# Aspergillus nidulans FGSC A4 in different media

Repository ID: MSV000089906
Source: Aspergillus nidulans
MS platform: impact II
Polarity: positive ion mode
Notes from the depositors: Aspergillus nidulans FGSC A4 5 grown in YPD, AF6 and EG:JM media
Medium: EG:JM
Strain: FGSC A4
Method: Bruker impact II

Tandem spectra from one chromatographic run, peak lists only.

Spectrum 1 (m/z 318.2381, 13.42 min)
strong (>30%): 155.9901 183.9975 255.2285 310.1804 315.1759 318.2384
medium (5-30%): 170.0078 212.0535 213.0623 219.1716 226.0683 240.0856 269.1255 316.2101

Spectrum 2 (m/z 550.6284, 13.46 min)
strong (>30%): 268.2968 506.5299 507.5331 550.6291
medium (5-30%): 269.3006 508.5358
weak (<5%): 239.2333 256.2602 266.2824 280.2595 504.5142 546.4063 547.3746 548.3817

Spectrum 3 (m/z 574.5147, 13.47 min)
strong (>30%): 291.2295 528.5122 574.5150
medium (5-30%): 133.0795 177.1066 195.1174 205.1017 209.1127 247.2014 283.2607 284.2623 311.2919 371.2264 529.5178

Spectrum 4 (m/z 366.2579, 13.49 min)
strong (>30%): 364.2440 366.2598
medium (5-30%): 318.2379 320.2535 321.2573
weak (<5%): 194.1101 280.1483 316.2215 317.2254 319.2424 324.3238 327.0063 363.2277 364.2089

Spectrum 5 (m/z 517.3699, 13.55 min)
strong (>30%): 282.2764 517.3712
medium (5-30%): 283.2792 515.3565
weak (<5%): 266.2803 268.2973 280.2610 282.3133 347.1738 513.4133 514.4168 514.5320 515.3190 515.4921

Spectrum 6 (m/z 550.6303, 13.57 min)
strong (>30%): 506.5297 550.6290
medium (5-30%): 268.2963 507.5331
weak (<5%): 133.0795 256.2601 266.2803 269.2999 504.5140 505.5177 508.5367 546.4070 547.3770 548.3835

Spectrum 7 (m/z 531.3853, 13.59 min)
strong (>30%): 531.3871
medium (5-30%): 327.1994 328.2026 453.7856 529.3732
weak (<5%): 151.0908 282.2767 359.2049 451.7883 471.7966 485.3491 516.4785 529.3344 529.4106

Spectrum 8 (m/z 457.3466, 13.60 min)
strong (>30%): 457.3496
medium (5-30%): 378.8769
weak (<5%): 133.0786 239.1451 240.1491 283.1740 347.1743 380.8737 396.8875 414.9001 419.9031 453.4859 455.2979 455.3336

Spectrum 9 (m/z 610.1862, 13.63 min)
strong (>30%): 221.0802 266.9962 318.2380 355.0682 356.0691 606.4270
medium (5-30%): 177.1070 281.0481 299.0593 319.2407 357.0661 400.9845 560.4478 607.5272

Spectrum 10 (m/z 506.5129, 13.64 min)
strong (>30%): 266.2811 268.2966
medium (5-30%): 239.2328 256.2599 267.2844 269.3002 504.5139
weak (<5%): 257.2632 270.3042 366.3712 380.3874 394.4032 408.4188 422.4347

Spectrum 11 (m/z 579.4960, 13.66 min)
strong (>30%): 575.4140 576.4174 579.4962
medium (5-30%): 133.0797 577.3757 577.4182
weak (<5%): 177.1073 199.1656 205.1029 296.2549 371.2255 576.5483 577.4828 577.5378

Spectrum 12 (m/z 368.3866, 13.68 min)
strong (>30%): 256.2600 368.3867
medium (5-30%): 257.2628 283.2608 320.2535 324.3232
weak (<5%): 176.1371 244.1531 280.1477 284.2623 311.1649 321.2561 325.3268 366.2577

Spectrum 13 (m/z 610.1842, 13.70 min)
strong (>30%): 221.0800 281.0479 318.2380 355.0683 356.0687
medium (5-30%): 133.0796 147.0597 239.0909 266.9963 282.0487 357.0656 400.9835 415.0357 606.4269

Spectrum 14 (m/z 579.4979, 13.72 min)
strong (>30%): 575.4131 579.4965
medium (5-30%): 576.4169 577.3712 577.4189
weak (<5%): 122.0901 133.0793 177.1063 199.1645 283.2600 284.2629 371.2251 576.4994 577.5331

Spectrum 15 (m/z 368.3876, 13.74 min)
strong (>30%): 256.2601 368.3870
medium (5-30%): 283.2598 320.2534 321.2562 324.3239 325.3278
weak (<5%): 176.1375 194.1101 244.1530 257.2637 280.1505 319.2393 366.2600

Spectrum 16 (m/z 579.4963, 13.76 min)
strong (>30%): 575.4129 579.4965
medium (5-30%): 576.4176 577.3766 577.4180
weak (<5%): 133.0793 177.1067 283.2595 284.2638 318.2374 371.2268 535.5610 576.3806 576.5492

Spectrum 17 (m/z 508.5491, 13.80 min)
strong (>30%): 268.2966 506.5295
medium (5-30%): 239.2329 256.2600 266.2809 267.2844 269.3001 508.5439
weak (<5%): 240.2361 257.2634 270.3042 380.3869 504.5142 505.5174

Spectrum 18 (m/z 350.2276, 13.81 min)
strong (>30%): 222.1054 234.1061 236.1214 248.1214 262.1382 276.1530 304.1858 347.1288 347.1997 347.3295 350.2306
medium (5-30%): 194.1100 290.1695 348.2121

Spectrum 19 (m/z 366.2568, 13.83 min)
strong (>30%): 256.2605 318.2392 320.2535 324.3235
medium (5-30%): 176.1376 194.1096 220.1264 244.1536 257.2641 319.2407 321.2578 325.3254 364.2445 366.2591

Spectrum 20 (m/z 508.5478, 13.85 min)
strong (>30%): 268.2966 506.5294 508.5439
medium (5-30%): 239.2329 256.2600 266.2810 267.2844 269.3002
weak (<5%): 240.2362 257.2636 270.3048 394.4027 504.5141 505.5172

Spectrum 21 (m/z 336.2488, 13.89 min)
strong (>30%): 206.1099 220.1260 334.2335 336.2484
medium (5-30%): 135.1115 212.1384 215.1223 221.1302 234.1433 240.2643 248.1591 280.2610 333.1868 333.2141

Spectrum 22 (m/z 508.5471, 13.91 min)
strong (>30%): 268.2964 506.5292 508.5441
medium (5-30%): 239.2328 256.2598 266.2809 267.2842 269.3000
weak (<5%): 257.2636 270.3044 408.4183 422.4344 504.5135 505.5173

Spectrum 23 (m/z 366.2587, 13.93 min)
strong (>30%): 320.2537 324.3242
medium (5-30%): 176.1385 194.1100 244.1536 256.2595 280.1486 318.2372 319.2401 321.2569 325.3263 363.1983 364.2448 366.2601

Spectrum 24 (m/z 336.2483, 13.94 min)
strong (>30%): 206.1096 220.1263 240.2645 334.2325 336.2492
medium (5-30%): 147.1102 221.1301 241.2688 280.2625 332.3291 333.1474 333.1862 333.2119 333.3133

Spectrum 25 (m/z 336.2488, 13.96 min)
strong (>30%): 206.1103 220.1263 240.2648 334.2339 336.2486
medium (5-30%): 215.0300 221.1287 232.0874 234.1417 241.2677 297.2880 332.3280 333.1866 333.2212

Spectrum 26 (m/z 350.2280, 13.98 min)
strong (>30%): 194.1106 206.1096 222.1053 234.1068 236.1212 248.1229 250.1362 251.0314 253.0309 307.3085 347.1630 347.3294 350.2296
medium (5-30%): 218.0717

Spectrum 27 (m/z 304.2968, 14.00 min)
strong (>30%): 212.2324
medium (5-30%): 213.2358 304.2974
weak (<5%): 136.1059 142.1525 150.1215 167.9886 214.2392 218.0731 225.1339 301.1603 301.2139 302.1882 302.2844

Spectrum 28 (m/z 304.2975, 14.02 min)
strong (>30%): 212.2326
medium (5-30%): 213.2361 304.2967
weak (<5%): 122.0906 136.1054 142.1530 150.1222 204.0822 215.0306 218.0719 291.1959 301.1620 301.2138 302.2812

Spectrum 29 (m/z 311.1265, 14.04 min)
strong (>30%): 205.0349 215.0306 217.0289
medium (5-30%): 187.0245 207.0330 216.0329 255.2283 309.1360 311.1265
weak (<5%): 189.0228 206.0386 218.0318 247.2023 268.2599

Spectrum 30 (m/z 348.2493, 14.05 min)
strong (>30%): 154.1169 194.1110 206.1122 222.1051 232.0895 234.1058 236.1216 248.1214 283.2606 284.2644 304.1859 305.2916 345.1872 346.3444

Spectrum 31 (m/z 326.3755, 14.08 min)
strong (>30%): 326.3757
weak (<5%): 133.0946 194.1102 243.8802 245.2228 260.1203 263.2343 277.2137 279.0911 280.2599 282.2762 283.2789 324.2064 324.3246

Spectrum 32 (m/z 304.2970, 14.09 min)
strong (>30%): 212.2326
medium (5-30%): 213.2362 240.2283 304.2974
weak (<5%): 150.1214 215.1234 218.0706 219.1710 220.1253 244.0901 288.2285 290.2107 291.1917 302.2827

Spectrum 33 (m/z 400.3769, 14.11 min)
strong (>30%): 283.2602 311.2920
medium (5-30%): 284.2632 312.2957
weak (<5%): 158.1482 194.1100 220.1266 232.0878 309.2763 313.2984 334.2322 336.2485 379.3121 400.3809

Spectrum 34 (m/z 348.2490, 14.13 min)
strong (>30%): 137.1012 236.1214
medium (5-30%): 194.1096 216.8611 217.8564 222.1071 233.1719 234.1063 248.1222 276.1540 283.2597 290.1699 304.1846 346.3435

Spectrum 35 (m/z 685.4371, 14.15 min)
strong (>30%): 685.4364
medium (5-30%): 233.1720 282.2764 318.2375 371.1614 496.2697 552.3329 553.3355 608.3954 666.6398
weak (<5%): 194.1104 366.2593 495.2655 609.3975

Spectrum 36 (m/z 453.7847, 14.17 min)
strong (>30%): 117.0858 133.0794 137.1011 140.0623 212.2329 239.1449 243.8810 256.2604 268.0605 318.2377 328.7953 450.4068 450.4655 451.2134

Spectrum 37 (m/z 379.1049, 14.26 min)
strong (>30%): 137.1013
medium (5-30%): 138.1044 190.0810 190.1546 332.2173
weak (<5%): 153.0963 170.0057 184.0213 233.1719 295.1932 334.2029 334.2321 336.2493 377.2110

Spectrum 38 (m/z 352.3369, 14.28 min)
strong (>30%): 137.1006 164.8676 254.8653 272.8761 349.1822
medium (5-30%): 154.1168 165.8693 166.8677 168.8621 201.8610 210.8758 255.8663 290.8869 350.2267

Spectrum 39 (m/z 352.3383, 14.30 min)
strong (>30%): 164.8673 168.8622 254.8653 349.1810
medium (5-30%): 169.8625 200.8545 201.8602 210.8756 255.8655 272.8746 273.8759 289.7874 350.1836 350.2281

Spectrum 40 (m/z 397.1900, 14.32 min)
strong (>30%): 195.1184 310.1561 313.1646 335.1884
medium (5-30%): 141.9532 233.1725 296.2917 311.1597 315.1603 333.1705 393.2082 393.9442 394.2158 394.2531

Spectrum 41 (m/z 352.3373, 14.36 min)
strong (>30%): 133.9237 162.8273 168.8637 172.8556 184.8576 185.8887 186.8732 200.8618 205.8573 230.8633 254.8648 255.8644 272.8771 349.1806

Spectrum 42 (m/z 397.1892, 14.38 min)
strong (>30%): 127.9861 140.9816 141.9540 158.1480 168.0048 169.0117 172.8550 173.0052 181.0132 218.8619 283.2609 296.2899 311.2919 393.2080

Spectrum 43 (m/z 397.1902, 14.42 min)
strong (>30%): 140.9809 141.9535 169.0134 169.9982 175.0008 188.0085 236.8294 242.0434 247.8645 265.8566 273.7912 279.2144 296.7613 314.7709

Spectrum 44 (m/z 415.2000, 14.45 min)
strong (>30%): 141.9651 156.1322 159.9637 169.0113 169.9971 172.8558 183.0291 190.8676 212.0338 227.0579 258.0405 266.0914 306.2749 319.7755

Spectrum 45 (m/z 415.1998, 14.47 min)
strong (>30%): 141.9527 159.9616 169.0138 170.0211 172.8581 183.0294 186.0165 225.0397 239.0567 244.0614 251.8592 270.8369 286.8373 290.7968

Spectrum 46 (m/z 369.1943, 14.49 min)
strong (>30%): 172.8574 185.8879 244.7881 262.7988 268.2607 272.7970 306.7585
medium (5-30%): 174.9462 214.8672 242.7926 265.8592 269.2623 280.8111 281.1174

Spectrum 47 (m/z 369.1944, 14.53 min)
strong (>30%): 155.9832 172.8567 185.8897 235.8317 244.7873 262.7990 265.8568 268.2603 272.7948 324.3230
medium (5-30%): 225.8365 229.7863 255.8280 273.8364

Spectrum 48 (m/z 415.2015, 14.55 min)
strong (>30%): 154.9966 165.0839 195.0959 207.8264 224.0336 225.0422 226.0512 229.8549 239.1025 240.0765 278.8500 314.7239 321.0134 337.7838

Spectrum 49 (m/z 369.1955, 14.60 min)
strong (>30%): 155.9803 172.8562 185.8873 191.8323 200.8622 201.8617 224.8301 225.8372 244.7884 265.8536 268.2625 272.7942
medium (5-30%): 264.8467 280.8099

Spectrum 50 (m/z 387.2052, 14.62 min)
strong (>30%): 149.0172
medium (5-30%): 133.9217 157.9595 169.9978 172.8570 178.9467 200.8617 224.8298 238.8489 244.7875 258.8159 272.7934 281.3052 331.1935

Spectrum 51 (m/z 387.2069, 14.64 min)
strong (>30%): 149.0175 167.0285 310.1549 347.8177 371.2261
medium (5-30%): 131.9240 133.0798 158.1109 177.1052 240.0782 265.8561 282.8621 330.8488 365.8304

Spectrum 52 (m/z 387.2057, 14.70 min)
strong (>30%): 149.0177
medium (5-30%): 129.0489 131.9239 131.9688 144.8593 144.9533 156.9519 227.0582 236.8762 244.7900 251.0516 255.8258 257.8239 260.8310

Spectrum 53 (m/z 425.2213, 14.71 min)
strong (>30%): 310.1576 338.1875 387.1586 405.1716
medium (5-30%): 233.1716 239.1435 311.1592 335.1887 339.1934 346.1332 364.1441 369.1964 387.2053 405.2164

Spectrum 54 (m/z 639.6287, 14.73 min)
strong (>30%): 639.6304
medium (5-30%): 311.3112 329.3207 605.4268
weak (<5%): 330.3219 371.3130 387.3100 403.3371 405.3188 407.8078 432.7345 507.3176 508.3201 606.4272

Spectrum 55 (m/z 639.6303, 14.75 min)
strong (>30%): 119.0293 133.0433 135.0237 157.1335 311.3111 329.3226 605.4255
medium (5-30%): 197.9933 241.2303 313.2985 335.1884 507.3217 516.9838 639.6311

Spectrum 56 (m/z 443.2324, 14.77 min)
strong (>30%): 233.1734 310.1551 311.1595 398.1931 402.2078 405.1718 406.1735 416.2017 423.1819
medium (5-30%): 254.0925 312.1696 357.1671 417.2086 420.2115

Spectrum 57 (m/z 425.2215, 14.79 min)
strong (>30%): 310.1563
medium (5-30%): 141.9531 169.9978 184.0143 224.1170 226.0600 233.1723 239.1455 266.1672 311.1615 336.1722 338.1884 342.1463 406.2198

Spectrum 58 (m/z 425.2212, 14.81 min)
strong (>30%): 131.9248 169.9966 184.0136 226.0591 311.1620
medium (5-30%): 142.0012 155.9810 185.0045 190.8665 198.0286 220.0488 224.1171 247.8661 270.8365

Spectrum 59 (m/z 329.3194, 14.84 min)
strong (>30%): 244.7935 245.8023 285.2750
medium (5-30%): 158.9547 201.9531 243.8017 246.7908 246.8599 247.7997 254.8626 262.8062 272.8741 280.8169 292.0136

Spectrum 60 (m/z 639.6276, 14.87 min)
strong (>30%): 639.6300
medium (5-30%): 311.3107 329.3202 605.4267
weak (<5%): 133.0443 310.1563 330.3277 371.3134 505.0391 507.3167 508.3193 509.3168 606.4252 607.4360

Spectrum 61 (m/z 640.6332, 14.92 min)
strong (>30%): 640.6323
medium (5-30%): 311.3116 329.3207 371.3140 405.3212 507.3194 605.4307 606.4307 607.4290
weak (<5%): 149.0384 330.3233 598.2150 603.0061 608.4255

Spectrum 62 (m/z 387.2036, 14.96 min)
strong (>30%): 149.0177
medium (5-30%): 129.0485 154.9987 159.9749 191.0468 224.8284 230.8873 242.8387 242.9486 243.8489 262.7972 268.9695 282.8383 289.8065

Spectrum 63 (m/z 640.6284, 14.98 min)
strong (>30%): 640.6331
medium (5-30%): 311.3102 312.3117 329.3205 330.3233 507.3192 605.4269 607.4302
weak (<5%): 335.1868 371.3159 405.3198 579.6636 582.7457 606.4311

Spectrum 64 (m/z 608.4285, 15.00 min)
strong (>30%): 204.0835 310.1564 311.1607 311.8625 355.0686 371.1002 549.1150 550.6544
medium (5-30%): 404.8464 469.6839 486.1220 524.0842 532.0118 570.0775

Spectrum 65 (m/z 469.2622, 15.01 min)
strong (>30%): 338.1886
medium (5-30%): 169.9972 184.0121 212.0444 226.0609 254.0909 268.1086 294.1966 295.2003 310.1563 335.1878 339.1919 340.1949 443.2339

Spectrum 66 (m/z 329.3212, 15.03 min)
strong (>30%): 146.9919 164.8235 164.8663 166.8960 170.8606 191.8690 209.8248 213.0697 224.0439 231.0569 242.8396 244.7919 244.8817 249.8331

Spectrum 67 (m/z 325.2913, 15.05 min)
strong (>30%): 162.8268 172.8579 180.8380 190.8346 190.8673 193.8424 218.8438 242.7954 260.8092 279.0907
medium (5-30%): 184.8585 185.8862 201.0410 226.8519

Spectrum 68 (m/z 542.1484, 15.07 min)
strong (>30%): 309.1467 311.1644 337.1813
medium (5-30%): 217.8564 222.9463 268.1046 289.7910 307.1549 318.7877 327.1639 335.1627 336.1701 338.1828 404.7451

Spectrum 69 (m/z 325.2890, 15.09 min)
strong (>30%): 162.8280 172.8557 190.8340 190.8677 198.8475 235.8333 242.7958 279.0917
medium (5-30%): 149.0192 201.0413 206.8791 208.9377 218.8625 280.0917

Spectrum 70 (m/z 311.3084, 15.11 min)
strong (>30%): 179.9225 185.8883 198.8494 237.8775
medium (5-30%): 131.9239 161.8438 168.8642 169.8629 178.9165 183.8894 190.8669 200.8654 203.8989 256.2614

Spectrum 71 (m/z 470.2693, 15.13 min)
strong (>30%): 215.9731 310.1575 338.1887 339.1913 384.1927 425.2209 433.2061 443.2322 444.2356 451.2147
medium (5-30%): 385.2006 416.2210 426.2219 430.2384

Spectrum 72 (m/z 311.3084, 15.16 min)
strong (>30%): 226.8264 254.8631 256.2587 265.8552 270.9656 272.8757 279.2303 280.2325 285.8649 297.2417
medium (5-30%): 249.8575 266.8637 277.0142 293.8625

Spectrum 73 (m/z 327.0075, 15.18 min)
strong (>30%): 174.9867 242.7966 244.7930 262.8043 285.2758 286.2773 325.2905
medium (5-30%): 183.0966 260.8060 279.0913 282.2764 283.8225 303.2856 311.3102

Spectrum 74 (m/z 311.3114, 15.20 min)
strong (>30%): 149.9328 164.8670 165.8692 165.9418 168.0150 185.8893 185.9679 203.9012 209.8697 218.8411 223.8442 228.8880 256.2605 270.2733

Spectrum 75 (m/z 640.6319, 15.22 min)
strong (>30%): 311.3104 329.3224
medium (5-30%): 119.0293 133.0444 135.0225 149.0406 171.1502 241.2293 269.2640 297.0472 312.3130 330.3244 413.7766 605.4234

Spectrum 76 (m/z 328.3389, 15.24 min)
strong (>30%): 174.9861 242.7964 244.7928 254.8642 260.8030 262.8058 285.2758 325.2897
medium (5-30%): 237.8308 247.8007 250.8953 268.8867 270.2749 286.2766

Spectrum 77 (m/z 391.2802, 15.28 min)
strong (>30%): 149.0171
medium (5-30%): 121.0234 129.0487 168.0017 169.9962 186.9637 230.8853 255.8240 260.8327 295.1895 309.1485 311.1645 318.8189 329.1743

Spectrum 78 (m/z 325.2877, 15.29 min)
strong (>30%): 149.0171 162.8280 172.8568 190.8329 190.8681 201.0420 242.7968 279.0914 280.0938 322.3085
medium (5-30%): 185.8870 218.8416 227.8016 284.2904

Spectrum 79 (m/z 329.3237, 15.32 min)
strong (>30%): 121.0990 162.8272 176.8483 190.8319 190.9293 202.8658 214.0716 231.0550 243.8422 244.7923 244.8793 251.0405 254.8650 260.8355

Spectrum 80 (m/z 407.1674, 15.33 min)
strong (>30%): 141.9648 155.9814 169.9978 198.0282 212.0452 226.0599 240.0755 254.0910
medium (5-30%): 113.9578 224.0421 239.0663 253.0842 255.8275 267.1002

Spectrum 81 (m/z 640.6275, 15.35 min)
strong (>30%): 640.6327
medium (5-30%): 311.3112 312.3115 329.3209 387.3090 507.3189 605.4269
weak (<5%): 133.0445 311.1597 508.3215 509.3214 606.4301 607.4259 623.4359

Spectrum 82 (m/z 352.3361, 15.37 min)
strong (>30%): 171.9696 172.8557 195.9526 210.0049 219.9728 227.1975 228.8694 238.9253 239.2152 253.0284 257.2646 269.8339 272.1334 336.1928

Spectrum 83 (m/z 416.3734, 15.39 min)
strong (>30%): 271.1510 310.1552 377.1406
medium (5-30%): 149.0164 219.1692 295.1902 311.1585 312.1665 328.1656 330.8536 336.9593 371.1658 397.2932 414.2740

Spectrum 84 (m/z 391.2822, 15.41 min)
strong (>30%): 149.0173
medium (5-30%): 150.0198 226.8705 227.1969 238.0623 248.9445 250.8818 265.2452 274.8381 295.1917 307.1342 307.2460 311.1640 329.7844

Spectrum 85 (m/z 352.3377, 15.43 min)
strong (>30%): 148.9267 157.1350 172.8562 190.8654 202.8642 211.1404 211.9115 217.9570 227.1964 233.0081 233.8454 258.9286 280.1266 296.8641

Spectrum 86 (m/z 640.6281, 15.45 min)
strong (>30%): 133.0433 149.0392 311.3097 329.3208
medium (5-30%): 119.0283 171.1515 199.1808 213.1977 291.1208 309.2918 312.3165 329.9762 330.3239 387.3087

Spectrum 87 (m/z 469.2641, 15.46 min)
strong (>30%): 338.1877
medium (5-30%): 141.9509 184.0127 215.9738 240.0766 254.0956 294.1985 310.1570 339.1912 384.1944 415.1994 425.2211 433.2035 443.2306

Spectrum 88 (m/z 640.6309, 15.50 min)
strong (>30%): 311.3101 329.3212
medium (5-30%): 119.0286 133.0444 135.0225 149.0382 157.1342 199.1840 227.2150 281.2596 312.3097 330.3232 346.1567 507.3217

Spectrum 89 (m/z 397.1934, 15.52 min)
strong (>30%): 240.0759 310.1565
medium (5-30%): 141.9514 169.9960 184.0123 254.0930 266.1660 282.1226 291.0468 311.1617 313.1661 319.1719 329.1726 335.1872

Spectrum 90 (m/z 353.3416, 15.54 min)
strong (>30%): 311.3100 329.3212
medium (5-30%): 127.0878 171.1507 185.1672 199.1826 213.1990 309.2940 312.3129 330.3234 353.3408
weak (<5%): 241.2304 259.2423 313.3117

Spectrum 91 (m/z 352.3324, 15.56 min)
strong (>30%): 169.9015 172.8583 172.9721 173.9824 190.8674 192.0031 195.9082 227.1945 231.0411 268.7879 274.8091 281.2621 283.8636 340.1813
